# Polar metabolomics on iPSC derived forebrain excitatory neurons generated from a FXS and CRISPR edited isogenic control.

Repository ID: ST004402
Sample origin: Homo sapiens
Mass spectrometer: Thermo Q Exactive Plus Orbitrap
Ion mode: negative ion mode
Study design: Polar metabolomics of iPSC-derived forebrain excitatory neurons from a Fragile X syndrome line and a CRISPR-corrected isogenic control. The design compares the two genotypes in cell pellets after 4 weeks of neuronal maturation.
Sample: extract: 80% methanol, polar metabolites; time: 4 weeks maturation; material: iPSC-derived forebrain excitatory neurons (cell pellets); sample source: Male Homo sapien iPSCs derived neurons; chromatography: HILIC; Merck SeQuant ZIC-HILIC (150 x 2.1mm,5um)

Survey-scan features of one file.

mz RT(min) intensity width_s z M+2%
140.011 9.66 7.1e6 13 1 -
93.033 9.66 4.8e5 10 - -
157.122 9.66 3.4e5 124 - -
74.023 9.66 3.3e5 13 - -
96.968 9.69 3.1e7 6 - -
130.086 9.73 1.1e6 10 - -
237.988 9.73 9.7e5 13 - -
78.958 9.76 4.4e7 7 - -
107.035 9.76 2.6e6 4 - -
113.023 9.76 8.9e5 16 - -
174.946 9.76 2.8e5 17 - -
94.979 9.78 9.6e5 9 - -
216.928 9.78 5.8e5 77 - -
96.968 9.81 8.3e7 9 1 1
194.946 9.81 3.2e7 20 1 2
176.935 9.81 2.9e7 19 1 2
158.924 9.81 2.5e6 10 - -
80.962 9.81 3.9e5 12 - -
80.964 9.81 2.9e5 12 - -
78.958 9.83 4.2e7 6 - -
414.846 9.83 2.6e6 23 - -
292.924 9.83 2.2e6 29 - -
334.880 9.83 5.7e5 41 - -
390.901 9.83 3.0e5 33 - -
210.007 9.83 3.0e5 14 - -
133.013 9.85 8.4e6 13 1 1
115.002 9.85 1.1e6 13 - -
114.055 9.85 9.7e5 7 - -
98.973 9.85 6.3e5 13 - -
96.968 9.88 7.5e7 10 - -
131.035 9.88 6.7e5 6 - -
78.958 9.90 3.4e7 7 - -
130.086 9.90 1.2e6 6 - -
128.034 9.90 6.3e5 23 - -
89.023 9.90 6.0e5 13 - -
179.055 9.93 5.5e6 14 1 -
94.979 9.93 8.2e5 4 - -
161.045 9.93 5.3e5 17 - -
135.944 9.95 3.3e5 42 - -
130.086 9.97 9.5e5 10 - -
512.823 9.97 7.5e5 27 - -
445.053 10.00 3.1e5 11 1 3
96.968 10.02 4.1e7 13 - -
107.035 10.05 2.9e6 17 1 -
314.906 10.05 4.3e5 73 - -
78.958 10.07 1.7e7 7 - -
132.056 10.07 1.1e6 30 1 -
131.035 10.07 9.0e5 12 - -
157.051 10.07 5.5e5 15 - -
148.051 10.07 5.5e5 25 - -
128.034 10.07 4.2e5 9 - -
93.008 10.07 3.1e5 10 - -
89.023 10.10 4.8e5 12 - -
106.040 10.12 4.5e6 32 - -
107.035 10.12 2.8e6 6 - -
109.039 10.12 1.2e6 9 1 -
83.024 10.12 7.7e5 17 - -
91.029 10.12 6.3e5 30 - -
92.024 10.12 4.7e5 17 - -
90.008 10.12 4.5e5 7 - -
136.051 10.12 4.5e5 15 - -
108.019 10.12 3.2e5 13 - -
505.989 10.14 1.5e6 17 1 3
421.066 10.14 6.2e5 13 - -
135.029 10.17 4.5e5 17 - -
402.995 10.17 5.9e5 12 1 -
565.048 10.19 1.6e6 12 1 5
96.968 10.24 1.9e7 10 - -
364.082 10.25 1.3e6 10 1 4
128.034 10.29 3.8e5 9 - -
196.894 10.31 4.0e5 60 - -
89.023 10.36 4.7e5 13 - -
78.958 10.39 7.6e6 10 - -
136.051 10.39 3.1e5 12 - -
91.029 10.41 4.6e5 15 - -
134.046 10.44 5.6e5 114 - -
303.084 10.46 1.9e7 13 1 2
285.073 10.46 7.2e6 12 1 1
401.061 10.46 3.9e6 14 1 3
154.974 10.46 8.8e5 15 - -
146.045 10.46 2.9e5 15 - -
459.066 10.46 7.0e5 10 1 5
78.958 10.48 5.4e6 10 - -
89.023 10.48 4.5e5 6 - -
96.968 10.51 9.2e6 16 - -
421.066 10.51 7.9e5 16 - -
130.086 10.56 9.6e5 16 - -
96.959 10.61 6.7e5 4 - -
78.958 10.63 4.7e6 7 - -
176.935 10.63 2.1e6 23 - -
91.029 10.65 4.6e5 15 - -
148.051 10.65 4.4e5 22 - -
254.913 10.65 3.6e5 29 - -
289.068 10.65 3.4e5 10 1 -
92.024 10.65 3.2e5 25 - -
93.033 10.68 4.6e5 23 - -
107.035 10.73 2.2e6 15 - -
168.980 10.73 5.4e5 13 - -
83.024 10.73 5.3e5 31 - -
92.024 10.73 3.1e5 20 - -
96.968 10.75 7.2e6 10 - -
80.964 10.75 3.2e5 73 - -
78.958 10.78 3.7e6 9 - -
254.991 10.82 7.5e6 16 1 -
118.050 10.82 5.2e5 6 - -
128.034 10.82 4.2e5 18 - -
74.023 10.82 4.0e5 51 - -
134.046 10.85 4.5e5 25 - -
83.024 10.87 5.6e5 12 - -
88.987 10.87 4.7e5 7 - -
96.959 10.92 3.5e6 18 - -
91.029 10.97 3.7e5 7 - -
611.145 10.98 3.0e6 11 1 10
305.069 11.00 6.9e5 10 2 -
93.033 11.00 4.4e5 4 - -
96.959 11.04 1.4e7 6 - -
194.936 11.04 6.9e5 22 - -
128.034 11.04 3.8e5 6 - -
352.959 11.04 2.9e5 12 1 4
96.959 11.09 2.1e7 6 1 5
174.937 11.09 4.9e5 16 - -
89.023 11.09 4.7e5 41 - -
106.040 11.12 4.7e6 6 - -
107.035 11.12 3.0e6 6 - -
78.958 11.12 2.1e6 4 - -
109.039 11.12 1.2e6 6 - -
94.979 11.12 1.2e6 93 - -
131.035 11.12 1.0e6 6 1 -
91.029 11.12 6.2e5 9 - -
157.051 11.12 5.8e5 6 1 -
90.008 11.12 5.7e5 6 - -
121.051 11.12 5.5e5 7 - -
134.035 11.12 5.2e5 6 - -
130.040 11.12 4.8e5 6 - -
136.050 11.12 4.7e5 6 - -
138.970 11.12 4.4e5 15 - -
92.024 11.12 4.0e5 13 - -
93.008 11.12 3.2e5 6 - -
147.067 11.12 3.0e5 6 - -
194.927 11.14 4.9e6 12 - -
216.909 11.14 5.5e5 12 - -
196.923 11.14 4.5e5 10 - -
96.959 11.17 2.1e7 9 - -
130.086 11.19 7.6e5 6 - -
80.964 11.19 3.0e5 6 - -
96.968 11.21 4.0e6 20 - -
109.039 11.21 1.0e6 13 - -
111.008 11.21 7.5e5 6 - -
83.024 11.21 7.3e5 12 - -
134.046 11.21 4.1e5 6 - -
136.050 11.21 3.7e5 7 - -
78.958 11.24 2.2e6 10 - -
173.008 11.24 4.3e5 13 1 -
129.018 11.24 3.1e5 13 - -
128.034 11.26 4.1e5 10 - -
80.964 11.29 3.2e5 6 - -
191.019 11.31 7.2e6 32 1 2
111.008 11.31 9.3e5 20 1 -
89.023 11.31 4.6e5 15 - -
83.024 11.36 6.8e5 9 - -
175.024 11.36 3.0e5 15 1 -
176.935 11.41 5.5e5 58 - -
106.040 11.43 3.2e6 15 - -
78.958 11.43 2.1e6 7 - -
194.946 11.46 9.2e5 57 - -
216.928 11.46 3.9e5 86 - -
130.086 11.48 8.1e5 25 - -
78.958 11.53 1.9e6 19 - -
91.029 11.53 4.2e5 10 - -
134.035 11.53 3.3e5 12 - -
106.040 11.63 2.9e6 10 - -
93.033 11.63 4.3e5 17 - -
136.051 11.63 3.9e5 20 1 -
128.034 11.68 3.3e5 17 1 -
89.023 11.70 4.6e5 75 - -
134.046 11.70 3.7e5 19 - -
83.024 11.82 7.6e5 20 - -
91.029 11.82 5.5e5 9 - -
82.028 11.82 3.5e5 55 - -
106.040 11.85 3.6e6 19 - -
107.035 11.85 2.2e6 20 - -
134.035 11.85 4.4e5 25 1 -
130.040 11.85 3.9e5 31 1 -
120.056 11.85 3.8e5 9 - -
105.045 11.85 3.4e5 33 - -
134.046 11.85 3.3e5 4 - -
80.964 11.85 2.9e5 6 - -
78.958 11.89 1.6e6 13 - -
130.086 11.92 7.5e5 15 - -
134.046 11.92 3.8e5 13 - -
91.029 11.94 4.8e5 9 1 -
80.964 12.04 2.9e5 15 - -
83.024 12.09 6.2e5 6 - -
134.046 12.11 3.8e5 6 - -
78.958 12.14 1.4e6 9 - -
91.029 12.16 5.5e5 10 1 -
93.033 12.16 4.4e5 16 - -
82.028 12.16 3.3e5 7 - -
130.086 12.23 7.3e5 22 - -
93.033 12.23 4.4e5 7 - -
78.958 12.28 1.3e6 6 - -
134.046 12.31 3.4e5 19 - -
91.029 12.40 5.3e5 9 - -
93.033 12.40 4.2e5 20 - -
106.040 12.43 4.3e6 22 - -
83.024 12.43 8.1e5 22 - -
134.035 12.43 5.1e5 13 - -
121.051 12.43 4.9e5 45 - -
120.056 12.43 4.1e5 10 - -
105.045 12.43 3.2e5 12 - -
130.086 12.60 6.1e5 17 - -
106.040 12.62 4.4e6 13 - -
107.035 12.62 2.7e6 17 - -
83.024 12.62 8.5e5 16 - -
122.035 12.62 7.1e5 14 1 -
91.029 12.62 5.9e5 10 - -
148.051 12.62 5.7e5 12 1 -
121.051 12.62 5.1e5 17 - -
92.024 12.62 4.6e5 16 - -
82.028 12.62 3.9e5 16 - -
105.045 12.62 3.6e5 17 - -
80.964 12.62 3.0e5 25 - -
81.044 12.62 3.0e5 110 - -
145.097 12.67 5.8e5 9 1 -
320.062 12.74 1.0e7 12 1 3
302.052 12.74 6.1e6 12 1 2
240.051 12.74 1.5e6 12 1 -
130.086 12.74 6.0e5 7 - -
110.024 12.74 5.4e5 14 1 -
134.046 12.74 3.8e5 10 - -
419.988 12.74 3.6e5 12 1 -
128.034 12.74 3.5e5 61 - -
145.097 12.76 7.1e5 17 - -
136.051 12.76 5.7e5 16 - -
82.040 12.76 2.9e5 16 - -
93.033 13.01 4.5e5 10 - -
196.894 13.01 3.7e5 23 - -
134.046 13.01 3.3e5 9 1 -
131.035 13.05 9.3e5 17 - -
91.029 13.05 5.8e5 14 1 -
118.040 13.05 5.7e5 19 1 -
130.040 13.05 4.8e5 17 1 -
90.008 13.05 4.4e5 17 - -
120.056 13.05 4.1e5 26 1 -
105.045 13.05 3.5e5 23 - -
106.040 13.08 4.1e6 19 - -
83.024 13.08 8.0e5 16 - -
148.051 13.08 5.9e5 19 - -
130.086 13.08 5.7e5 9 - -
121.051 13.08 5.0e5 14 - -
134.035 13.08 4.8e5 19 1 7
136.051 13.08 4.6e5 19 - -
133.051 13.08 4.2e5 17 - -
80.964 13.10 3.0e5 81 - -
116.927 13.18 2.1e6 33 - -
83.024 13.20 6.1e5 9 - -
91.029 13.20 4.0e5 10 - -
131.081 13.20 3.0e5 9 - -
94.979 13.25 1.2e6 120 - -
130.086 13.27 5.4e5 12 - -
93.033 13.27 4.3e5 10 - -
173.104 13.30 1.4e6 23 1 -
134.046 13.30 3.6e5 17 1 -
107.035 13.49 1.9e6 16 - -
83.024 13.49 6.2e5 20 - -
91.029 13.49 4.8e5 7 1 -
93.033 13.51 4.3e5 12 - -
134.046 13.56 3.4e5 6 - -
130.086 13.66 5.7e5 12 - -
93.033 13.71 4.1e5 19 - -
83.024 13.73 5.1e5 6 - -
106.040 13.75 3.4e6 16 - -
83.024 13.85 6.5e5 7 1 -
91.029 13.85 5.1e5 26 1 -
134.046 13.90 3.8e5 39 - -
130.086 13.92 5.5e5 10 - -
83.024 14.00 6.5e5 10 - -
92.024 14.00 5.3e5 70 - -
93.033 14.05 4.4e5 16 - -
130.086 14.07 4.1e5 6 - -
107.035 14.09 2.6e6 44 - -
91.029 14.09 6.4e5 6 - -
105.045 14.09 3.4e5 65 - -
80.964 14.19 3.0e5 76 - -
130.086 14.24 4.8e5 6 - -
106.040 14.31 4.4e6 10 - -
83.024 14.31 9.2e5 12 - -
91.029 14.31 6.4e5 12 - -
134.046 14.31 3.9e5 29 - -
116.071 14.34 3.9e5 22 - -
83.024 14.36 4.5e5 7 - -
93.033 14.41 3.9e5 4 - -
130.086 14.43 4.6e5 6 - -
83.024 14.53 6.6e5 7 - -
93.033 14.55 4.5e5 12 - -
130.086 14.58 4.9e5 12 - -
116.071 14.58 3.5e5 58 - -
106.040 14.60 4.5e6 10 - -
83.024 14.60 1.0e6 4 - -
122.035 14.60 7.0e5 12 1 -
91.029 14.60 6.6e5 9 1 -
136.051 14.60 5.8e5 12 1 -
134.035 14.60 5.7e5 9 - -
92.024 14.60 5.6e5 10 - -
121.051 14.60 5.2e5 13 - -
82.028 14.60 4.8e5 9 - -
120.056 14.60 4.2e5 13 - -
105.045 14.60 3.7e5 12 1 -
108.019 14.60 3.5e5 10 - -
81.044 14.60 3.1e5 33 - -
121.040 14.60 3.1e5 9 - -
91.029 14.77 4.9e5 9 - -
134.046 14.82 3.7e5 9 - -
83.024 14.84 5.8e5 7 - -
78.958 14.87 6.1e5 12 - -
91.029 14.87 5.3e5 10 - -
130.086 14.92 4.6e5 28 - -
134.046 14.94 3.6e5 6 - -
83.024 14.96 5.5e5 6 - -
93.033 14.96 4.4e5 15 - -
106.040 14.99 3.2e6 7 - -
91.029 15.06 5.1e5 15 - -
121.051 15.11 4.4e5 36 - -
134.046 15.13 3.9e5 12 - -
83.024 15.16 6.2e5 7 - -
83.024 15.26 6.4e5 10 1 -
78.958 15.26 5.3e5 7 - -
93.033 15.26 4.2e5 9 - -
106.040 15.45 3.5e6 28 - -
83.024 15.45 7.3e5 7 1 -
93.033 15.52 4.3e5 13 - -
91.029 15.55 5.6e5 13 - -
114.933 15.57 2.9e5 109 - -
78.958 15.64 4.6e5 6 - -
134.046 15.64 3.8e5 12 - -
121.051 15.67 5.0e5 28 - -
120.056 15.67 4.3e5 23 - -
106.040 15.69 4.3e6 35 - -
91.029 15.69 6.1e5 16 - -
130.086 15.69 4.1e5 38 - -
93.033 15.69 4.0e5 9 - -
105.045 15.69 3.6e5 33 - -
83.024 15.74 6.7e5 17 1 -
134.046 15.81 4.0e5 12 - -
83.024 15.84 8.6e5 9 - -
134.035 15.84 5.8e5 52 - -
93.033 15.84 4.5e5 10 1 -
82.028 15.84 3.8e5 61 - -
130.086 16.01 4.3e5 33 - -
134.046 16.01 3.9e5 7 - -
91.029 16.05 5.8e5 15 - -
121.051 16.05 4.2e5 6 - -
82.028 16.05 3.3e5 13 - -
106.040 16.15 4.0e6 7 - -
122.035 16.15 7.9e5 52 1 -
83.024 16.15 7.8e5 17 - -
136.051 16.15 5.4e5 58 1 -
121.051 16.15 5.4e5 20 1 -
78.958 16.20 4.2e5 9 - -
91.029 16.22 5.0e5 9 - -
78.958 16.27 4.0e5 7 - -
134.046 16.34 4.0e5 16 - -
83.024 16.42 8.7e5 13 - -
91.029 16.42 7.0e5 7 1 -
82.028 16.42 4.2e5 13 - -
